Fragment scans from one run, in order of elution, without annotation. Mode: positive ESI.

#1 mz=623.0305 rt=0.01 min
strong (>30%): 289.946 393.968 455.992 475.994 477.979 540.005 541.007 558.021 623.035
medium (5-30%): 125.993 139.875 265.935 269.936 290.921 329.959 331.951 351.964 411.975 413.969 415.974 431.255 621.091

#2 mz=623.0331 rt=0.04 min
strong (>30%): 540.006 558.011 623.031
medium (5-30%): 191.961 274.923 292.930 316.846 331.952 351.965 393.966 401.312 411.984 455.994 475.992 477.005 477.986 478.989 541.020

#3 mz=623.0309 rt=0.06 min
strong (>30%): 393.967 477.987 540.005 623.031
medium (5-30%): 125.989 289.955 290.926 292.925 353.950 371.966 391.967 413.973 415.975 427.963 435.987 455.983 475.992 478.993 518.826 525.289 558.021 559.037

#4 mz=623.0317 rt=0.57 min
strong (>30%): 475.989 477.979 540.011 541.009 558.014 623.033
medium (5-30%): 244.038 262.906 291.933 331.947 333.944 395.966 415.979 455.993 457.983 474.007 478.994 502.012 562.717

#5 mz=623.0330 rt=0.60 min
strong (>30%): 413.976 477.986 540.009 623.031
medium (5-30%): 125.992 142.950 183.991 214.089 262.906 290.920 295.141 331.952 332.983 371.967 379.952 393.975 395.965 411.973 415.964 476.001 558.015 559.016

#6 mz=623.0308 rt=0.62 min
strong (>30%): 540.008 558.016 623.027
medium (5-30%): 126.000 182.079 203.075 269.934 293.024 312.857 316.952 370.945 373.961 393.972 413.976 415.964 418.992 456.993 457.986 475.991 477.990 494.006 539.886

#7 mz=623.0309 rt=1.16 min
strong (>30%): 393.971 475.987 477.993 540.009 558.018 623.028
medium (5-30%): 192.003 267.942 352.952 365.091 391.970 394.974 395.982 413.977 414.953 432.048 438.176 455.991 478.990 541.006 559.999 564.113

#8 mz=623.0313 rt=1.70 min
strong (>30%): 413.976 475.985 477.988 540.007 623.037
medium (5-30%): 125.986 152.971 267.945 268.991 289.882 290.003 310.856 331.963 334.981 346.151 351.959 393.971 448.851 464.089 478.996 493.064 541.009

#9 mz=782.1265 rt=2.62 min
strong (>30%): 144.080 161.106 622.035
medium (5-30%): 138.056 143.045 145.064 145.083 162.110 243.039 274.095 275.172 365.118 476.179 507.116 511.207 553.172 560.184 576.337 580.559 595.477 623.040 708.767

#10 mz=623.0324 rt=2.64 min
strong (>30%): 477.988 540.008 623.032
medium (5-30%): 85.047 109.059 144.065 166.085 227.132 248.916 260.145 270.003 305.187 309.868 314.960 351.956 411.975 423.215 475.995 513.105 558.023 559.027 614.737

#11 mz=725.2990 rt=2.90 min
strong (>30%): 171.114 342.133 343.135 443.174 544.223 725.300
medium (5-30%): 136.078 199.108 213.088 214.086 283.130 314.133 328.111 346.121 347.128 416.177 425.168 526.218 527.211 607.259 624.263 707.280

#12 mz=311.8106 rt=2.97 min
strong (>30%): 84.081 129.102 229.153
medium (5-30%): 98.072 125.089 130.089 131.056 136.076 146.056 148.074 162.102 179.130 181.053 191.118 198.002 209.090 209.113 210.097 214.040 222.118 226.122 282.124

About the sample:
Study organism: Homo sapiens
Mass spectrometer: maXis
Preparation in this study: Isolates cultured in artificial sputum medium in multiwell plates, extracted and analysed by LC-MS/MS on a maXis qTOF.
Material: culture
Medium: artificial sputum medium
Study: CF Strains ASM Media
Tags: Cystic Fibrosis, isolates, pathogen
